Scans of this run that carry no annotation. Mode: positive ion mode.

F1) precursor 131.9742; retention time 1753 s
90.904 (100),
62.930 (26),
121.966 (26),
126.925 (26),
108.914 (22),
97.010 (21),
122.020 (15),
100.025 (10),
99.004 (9),
88.005 (9),
86.097 (8),
118.035 (8),
98.007 (6),
106.015 (4),
90.948 (4),
72.938 (4)

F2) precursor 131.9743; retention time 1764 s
90.904 (100),
121.966 (26),
62.930 (23),
126.924 (23),
108.914 (18),
97.010 (16),
98.008 (12),
86.097 (12),
100.025 (12),
122.019 (11),
118.035 (9),
88.005 (8),
99.004 (7),
115.964 (6),
90.948 (5),
89.003 (4),
113.964 (3),
107.968 (3),
70.986 (3),
92.013 (2),
76.921 (2)

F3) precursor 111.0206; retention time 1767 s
97.010 (100),
88.005 (41),
111.021 (25),
106.015 (21),
78.995 (15),
87.004 (4),
69.071 (3),
96.010 (3),
94.005 (3),
55.055 (3),
90.006 (2)

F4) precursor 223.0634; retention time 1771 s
223.064 (100),
91.058 (27),
183.655 (25),
112.561 (24),
206.815 (23),
75.734 (22),
106.246 (20),
71.332 (20),
127.504 (19)

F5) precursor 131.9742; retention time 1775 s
90.904 (100),
121.966 (35),
62.930 (29),
126.924 (24),
108.914 (23),
97.010 (18),
122.020 (15),
86.097 (11),
88.005 (11),
98.008 (11),
99.004 (9),
100.025 (8),
118.035 (7),
89.002 (5),
113.964 (4),
90.948 (4),
106.015 (4),
115.964 (3),
72.938 (3),
108.884 (3)

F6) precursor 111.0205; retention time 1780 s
97.010 (100),
88.005 (50),
106.015 (21),
111.021 (18),
78.995 (12),
87.005 (6),
96.010 (3),
69.934 (3),
69.070 (3),
78.999 (3),
106.004 (3),
55.055 (2),
67.936 (2)

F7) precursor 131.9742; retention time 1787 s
90.904 (100),
126.924 (27),
121.966 (27),
62.930 (27),
108.914 (22),
97.010 (21),
122.020 (14),
98.008 (13),
88.005 (9),
86.097 (8),
100.025 (8),
89.002 (8),
118.035 (6),
99.004 (4),
115.964 (4),
113.964 (4),
106.015 (3),
90.948 (3)

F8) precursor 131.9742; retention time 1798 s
90.904 (100),
121.966 (29),
126.924 (24),
62.930 (23),
108.914 (23),
97.010 (22),
88.005 (11),
98.008 (11),
86.097 (10),
100.025 (9),
122.019 (7),
89.002 (6),
99.004 (5),
118.035 (4),
106.015 (4),
90.948 (4),
72.938 (3),
107.013 (3),
115.964 (3),
131.974 (3),
117.960 (2),
68.928 (2)

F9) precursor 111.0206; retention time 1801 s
97.010 (100),
88.005 (52),
106.015 (22),
111.021 (16),
78.995 (13),
87.005 (9),
78.999 (3),
96.010 (2)

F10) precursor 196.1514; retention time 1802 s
91.058 (100),
173.136 (44),
79.022 (18),
105.074 (14),
107.053 (13),
81.071 (12),
81.001 (7),
196.151 (7),
178.144 (6),
62.991 (5)

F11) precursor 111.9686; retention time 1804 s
98.008 (100),
88.953 (35),
89.002 (31),
70.943 (30),
106.963 (22),
107.013 (20),
97.010 (8),
96.133 (3),
68.909 (3),
59.930 (3)

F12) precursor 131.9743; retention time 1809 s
90.904 (100),
121.966 (28),
126.924 (26),
97.010 (22),
108.914 (20),
62.930 (20),
88.005 (12),
98.008 (10),
122.019 (8),
86.097 (7),
100.025 (6),
89.003 (6),
106.015 (5),
118.035 (5),
99.004 (4),
72.938 (4),
108.958 (3),
90.948 (3),
115.964 (3),
63.993 (2),
114.156 (2)

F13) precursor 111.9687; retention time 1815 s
98.008 (100),
88.953 (45),
89.002 (35),
70.943 (32),
106.963 (25),
107.013 (24),
97.010 (10),
111.968 (7),
107.001 (6),
68.096 (4),
59.931 (3),
91.092 (3)

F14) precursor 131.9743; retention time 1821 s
90.904 (100),
121.966 (27),
126.925 (27),
62.930 (24),
97.010 (22),
108.914 (20),
122.019 (14),
100.025 (10),
86.097 (8),
88.005 (7),
99.004 (7),
118.035 (6),
98.008 (5),
106.015 (5),
89.003 (4),
55.935 (3),
90.948 (3),
131.975 (3),
69.023 (2)

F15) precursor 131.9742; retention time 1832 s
90.904 (100),
121.966 (27),
126.924 (27),
62.930 (27),
97.010 (22),
108.914 (18),
86.097 (10),
89.002 (9),
98.008 (9),
122.019 (8),
88.005 (8),
100.025 (7),
99.004 (6),
118.035 (5),
106.015 (4),
131.975 (3),
72.938 (3),
60.045 (3),
117.961 (2),
92.068 (2)

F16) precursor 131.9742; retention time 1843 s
90.904 (100),
126.924 (26),
121.966 (25),
97.010 (24),
62.930 (24),
108.914 (20),
98.008 (16),
88.005 (15),
122.019 (8),
100.025 (8),
89.002 (7),
86.097 (6),
106.015 (6),
115.964 (5),
118.035 (5),
113.964 (4),
131.974 (3),
72.938 (3),
90.948 (3),
60.045 (2),
73.951 (2)

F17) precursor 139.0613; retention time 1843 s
116.972 (100),
139.061 (69),
69.046 (61),
57.936 (28),
115.964 (26),
111.067 (9),
112.051 (5),
121.040 (4),
121.051 (4),
93.071 (4),
108.959 (3),
98.962 (3),
97.065 (2),
116.935 (2),
120.861 (2)

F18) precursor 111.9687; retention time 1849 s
98.008 (100),
88.953 (39),
89.002 (34),
70.943 (23),
106.963 (23),
107.013 (22),
97.010 (10),
111.969 (5),
88.005 (3),
107.001 (3),
59.931 (2)

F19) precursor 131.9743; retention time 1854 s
90.904 (100),
97.010 (35),
126.924 (25),
121.966 (24),
62.930 (23),
108.914 (18),
88.005 (16),
98.008 (12),
122.019 (8),
100.025 (7),
106.015 (6),
118.035 (5),
86.097 (5),
99.004 (5),
115.964 (4),
89.003 (4),
72.938 (4),
108.959 (3),
113.964 (3),
117.960 (2),
131.974 (2),
107.013 (2)

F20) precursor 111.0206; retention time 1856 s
97.010 (100),
88.005 (50),
106.015 (18),
111.021 (10),
78.995 (5),
87.005 (5),
79.000 (3),
96.010 (3)

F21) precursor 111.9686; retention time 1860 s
98.008 (100),
88.953 (35),
89.002 (32),
107.013 (31),
70.943 (31),
106.963 (23),
97.010 (8),
111.969 (6),
88.005 (3)

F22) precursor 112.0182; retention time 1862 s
98.008 (100),
89.002 (43),
88.953 (37),
70.943 (32),
106.963 (28),
107.013 (19),
97.010 (5),
107.001 (4),
88.005 (3),
79.997 (3),
106.015 (3)

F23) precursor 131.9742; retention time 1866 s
90.904 (100),
97.010 (42),
121.966 (30),
62.930 (29),
126.924 (23),
88.005 (20),
108.914 (19),
98.008 (15),
122.019 (11),
99.004 (8),
86.097 (7),
106.015 (7),
100.025 (7),
89.002 (6),
118.035 (6),
131.975 (4),
115.964 (3),
90.948 (3),
108.958 (3),
107.013 (3),
113.964 (3),
72.938 (3)

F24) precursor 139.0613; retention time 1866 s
116.972 (100),
139.061 (68),
69.045 (53),
115.964 (32),
57.936 (26),
111.067 (9),
97.065 (5),
98.962 (4),
121.051 (4),
79.055 (3),
133.975 (3),
112.051 (3),
113.964 (3),
121.039 (3),
131.974 (2),
72.938 (2)

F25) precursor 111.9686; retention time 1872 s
98.008 (100),
88.953 (36),
89.002 (34),
70.943 (30),
107.013 (28),
106.963 (27),
97.010 (12),
111.968 (5),
82.096 (2)

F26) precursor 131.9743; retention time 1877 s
90.904 (100),
97.010 (32),
121.966 (29),
126.924 (25),
62.930 (23),
108.914 (19),
98.008 (15),
86.097 (8),
122.019 (8),
88.005 (7),
115.964 (5),
89.002 (5),
131.974 (5),
90.948 (4),
99.004 (4),
100.025 (4),
113.964 (3),
72.938 (3),
107.013 (3),
118.035 (3),
106.015 (2),
108.959 (2)

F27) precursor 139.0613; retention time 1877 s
116.972 (100),
139.061 (61),
69.046 (47),
115.964 (29),
57.936 (24),
111.067 (6),
98.961 (4),
133.975 (3),
113.964 (3),
112.051 (3),
131.974 (3),
121.039 (2),
97.065 (2),
72.938 (2),
121.051 (2),
56.966 (2),
90.948 (2)

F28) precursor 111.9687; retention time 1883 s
98.008 (100),
89.002 (33),
88.953 (32),
107.013 (31),
70.943 (23),
106.963 (21),
97.010 (9),
106.015 (5),
88.005 (5),
111.969 (4),
59.931 (3),
104.007 (2)

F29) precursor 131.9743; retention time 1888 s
90.904 (100),
126.924 (28),
97.010 (27),
121.966 (27),
62.930 (24),
108.914 (21),
88.005 (17),
98.008 (14),
122.019 (7),
100.025 (7),
86.097 (6),
118.035 (6),
106.015 (5),
89.003 (5),
131.974 (4),
107.013 (4),
90.948 (3),
108.959 (3),
99.004 (3),
115.964 (3),
113.964 (2)

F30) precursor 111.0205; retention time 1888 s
97.010 (100),
88.005 (44),
106.015 (19),
111.021 (7),
87.004 (5),
78.995 (5),
79.000 (4),
96.010 (2)

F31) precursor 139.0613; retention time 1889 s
116.972 (100),
139.061 (70),
69.046 (57),
115.964 (33),
57.936 (29),
111.067 (7),
112.051 (5),
98.962 (4),
131.974 (3),
121.040 (3),
97.065 (3),
121.051 (3),
72.938 (3),
90.948 (3),
132.959 (2),
113.964 (2)

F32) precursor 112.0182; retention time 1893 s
98.008 (100),
89.002 (51),
88.953 (35),
70.943 (26),
106.963 (25),
107.013 (20),
97.010 (4),
88.005 (4),
107.001 (3)

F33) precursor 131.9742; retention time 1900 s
90.904 (100),
97.010 (35),
62.930 (26),
121.967 (25),
126.924 (19),
88.005 (18),
108.914 (15),
98.008 (14),
122.019 (11),
89.003 (10),
100.025 (9),
86.097 (8),
115.964 (5),
118.035 (5),
131.974 (4),
117.960 (4),
90.948 (3),
99.004 (3),
106.015 (2)

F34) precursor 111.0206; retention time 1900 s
97.010 (100),
88.005 (50),
106.015 (20),
111.021 (8),
78.995 (7),
87.005 (6)

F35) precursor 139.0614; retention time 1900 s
116.972 (100),
139.061 (55),
69.046 (41),
115.964 (24),
57.936 (20),
111.067 (5),
98.962 (5),
121.051 (4),
112.051 (3),
113.964 (3),
133.974 (2)

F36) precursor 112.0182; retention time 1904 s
98.008 (100),
89.002 (49),
88.953 (39),
70.943 (31),
106.963 (25),
107.013 (21),
88.005 (4),
97.010 (3),
83.107 (2),
82.875 (2)

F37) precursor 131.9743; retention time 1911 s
90.904 (100),
97.010 (32),
126.924 (25),
108.914 (23),
121.966 (22),
62.930 (21),
98.008 (16),
88.005 (15),
106.015 (7),
115.964 (7),
100.025 (6),
89.003 (6),
86.097 (5),
118.035 (5),
122.020 (5),
131.974 (4),
90.948 (4),
108.959 (3),
72.938 (3),
113.964 (2),
72.081 (2),
117.960 (2)

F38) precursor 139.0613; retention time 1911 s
116.972 (100),
139.061 (61),
69.046 (47),
115.964 (25),
57.936 (23),
111.067 (6),
112.051 (5),
131.974 (4),
98.962 (4),
133.974 (3),
121.051 (3),
113.964 (2),
93.070 (2)

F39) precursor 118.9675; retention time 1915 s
118.968 (100),
95.944 (63),
59.931 (40),
85.007 (31),
94.012 (28),
70.032 (26)

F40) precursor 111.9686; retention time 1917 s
98.008 (100),
89.002 (33),
107.013 (21),
88.953 (12),
97.010 (10),
106.963 (9),
70.943 (8),
88.005 (5),
106.015 (3)

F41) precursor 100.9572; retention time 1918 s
98.008 (100),
89.003 (52),
59.931 (32),
99.006 (28),
59.061 (14),
55.055 (13),
60.045 (11),
90.001 (10),
59.050 (8),
83.050 (8),
72.938 (4)

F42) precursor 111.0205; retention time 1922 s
97.010 (100),
88.005 (48),
106.015 (17),
87.005 (8),
111.021 (6),
78.995 (4),
79.000 (3),
96.010 (3)

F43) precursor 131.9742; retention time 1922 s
90.904 (100),
126.924 (27),
121.966 (23),
97.010 (22),
62.930 (19),
108.914 (19),
98.008 (14),
88.005 (13),
89.002 (6),
100.025 (6),
115.964 (4),
86.097 (4),
106.015 (4),
90.948 (4),
122.019 (3),
118.035 (3),
107.013 (3),
131.974 (3),
108.959 (3),
99.004 (3)

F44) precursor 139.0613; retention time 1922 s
116.972 (100),
139.061 (58),
69.046 (46),
115.964 (27),
57.936 (23),
111.067 (7),
121.050 (4),
112.051 (4),
133.974 (3),
98.962 (3),
131.974 (3),
97.065 (2)

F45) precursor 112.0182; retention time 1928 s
98.008 (100),
89.002 (48),
88.953 (36),
70.943 (35),
106.963 (32),
107.013 (23),
97.010 (6),
79.997 (5)

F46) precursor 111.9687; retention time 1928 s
98.008 (100),
88.953 (40),
107.013 (32),
70.943 (31),
89.002 (27),
106.963 (23),
97.010 (8),
111.969 (5),
88.005 (5),
59.931 (3),
79.997 (3),
92.011 (2),
56.966 (2),
106.989 (2)

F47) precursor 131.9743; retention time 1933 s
90.904 (100),
97.010 (26),
126.924 (26),
121.966 (23),
62.930 (20),
108.914 (19),
88.005 (13),
98.008 (12),
115.964 (6),
100.025 (5),
106.015 (5),
86.097 (5),
122.019 (5),
89.003 (5),
118.035 (4),
131.975 (3),
79.000 (3),
90.948 (3),
107.013 (3),
99.003 (2),
109.019 (2),
72.938 (2)

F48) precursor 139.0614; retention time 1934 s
116.972 (100),
139.061 (62),
69.046 (54),
115.964 (27),
57.936 (25),
111.067 (7),
112.051 (5),
121.040 (4),
98.962 (4),
113.964 (3),
72.938 (3),
131.974 (3),
97.065 (3),
132.958 (3)

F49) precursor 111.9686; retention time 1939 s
98.008 (100),
89.002 (31),
88.953 (29),
70.943 (27),
106.963 (23),
107.013 (23),
97.010 (7),
111.969 (5),
79.997 (3),
92.011 (3)

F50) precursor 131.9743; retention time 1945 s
90.904 (100),
97.010 (34),
62.930 (27),
126.924 (26),
121.966 (25),
108.914 (18),
98.008 (16),
88.005 (16),
106.015 (8),
89.002 (7),
100.025 (5),
118.035 (5),
86.097 (5),
108.959 (4),
90.948 (4),
115.965 (3),
117.960 (3),
122.019 (3),
107.013 (3),
131.974 (2),
103.955 (2),
72.938 (2)

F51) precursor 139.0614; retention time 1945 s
116.972 (100),
139.061 (54),
69.046 (44),
115.964 (28),
57.936 (26),
111.066 (5),
121.051 (4),
112.051 (4),
131.974 (3),
97.065 (2),
98.962 (2),
121.040 (2),
93.070 (2),
132.959 (2),
113.964 (2),
74.991 (2)

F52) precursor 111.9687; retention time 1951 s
98.008 (100),
88.953 (36),
89.002 (28),
70.943 (27),
106.963 (23),
107.013 (22),
97.010 (9),
111.968 (4),
88.005 (3),
106.015 (3),
92.012 (2)

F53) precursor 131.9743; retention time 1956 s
90.904 (100),
97.010 (34),
126.925 (32),
121.966 (29),
62.930 (21),
108.914 (19),
88.005 (13),
98.008 (13),
89.003 (7),
106.015 (7),
115.964 (7),
86.097 (6),
100.025 (5),
118.035 (4),
72.938 (4),
122.019 (3),
131.974 (3),
90.948 (3),
117.960 (2)

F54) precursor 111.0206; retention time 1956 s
97.010 (100),
88.005 (53),
106.015 (18),
87.005 (7),
111.021 (5),
78.995 (4),
96.010 (2)

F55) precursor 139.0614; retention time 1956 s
116.972 (100),
139.061 (53),
69.046 (41),
115.964 (26),
57.936 (22),
111.067 (6),
98.962 (4),
112.051 (4),
131.974 (3),
113.964 (3),
121.051 (2)

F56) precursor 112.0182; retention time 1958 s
98.008 (100),
89.002 (39),
88.953 (28),
70.943 (26),
106.963 (21),
107.013 (18),
97.010 (7),
88.005 (5),
107.002 (2)

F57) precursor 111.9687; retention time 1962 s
98.008 (100),
89.002 (40),
88.953 (38),
107.013 (27),
70.943 (27),
106.963 (25),
97.010 (13),
111.969 (6)

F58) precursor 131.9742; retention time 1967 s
90.904 (100),
97.010 (30),
126.925 (27),
62.930 (25),
121.966 (24),
108.914 (17),
88.005 (16),
98.008 (13),
89.002 (9),
106.015 (7),
86.097 (6),
115.964 (5),
100.025 (5),
107.013 (5),
108.959 (4),
131.974 (4),
122.020 (3),
90.948 (3),
113.964 (3),
118.035 (3),
79.000 (2),
99.004 (2)

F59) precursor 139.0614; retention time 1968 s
116.972 (100),
139.061 (57),
69.046 (44),
115.964 (26),
57.936 (23),
111.066 (7),
98.962 (5),
93.070 (3),
121.051 (3),
112.051 (3),
131.974 (2),
113.964 (2),
133.975 (2),
72.938 (2)

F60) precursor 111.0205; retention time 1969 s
97.010 (100),
88.005 (48),
106.015 (21),
87.005 (7),
111.021 (6),
78.995 (5),
96.010 (3),
79.000 (2)

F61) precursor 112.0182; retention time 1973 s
98.008 (100),
89.002 (45),
88.953 (30),
70.943 (26),
106.963 (24),
107.013 (23),
97.010 (8),
88.005 (4)

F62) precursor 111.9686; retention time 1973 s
98.008 (100),
89.002 (30),
88.953 (28),
107.013 (24),
70.943 (24),
106.963 (21),
97.010 (9),
111.969 (5),
88.005 (3)

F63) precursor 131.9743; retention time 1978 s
90.904 (100),
97.010 (35),
121.966 (27),
126.924 (27),
62.930 (23),
108.914 (20),
98.008 (18),
88.005 (16),
89.002 (9),
100.025 (6),
86.097 (5),
107.013 (4),
106.015 (3),
115.965 (3),
118.035 (3),
131.974 (3),
108.959 (3),
72.938 (3),
90.948 (2),
122.020 (2),
113.964 (2),
79.000 (2)

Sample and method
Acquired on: Q Exactive
Run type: pooled QC
Method: iterative inclusion list acquisition
Study: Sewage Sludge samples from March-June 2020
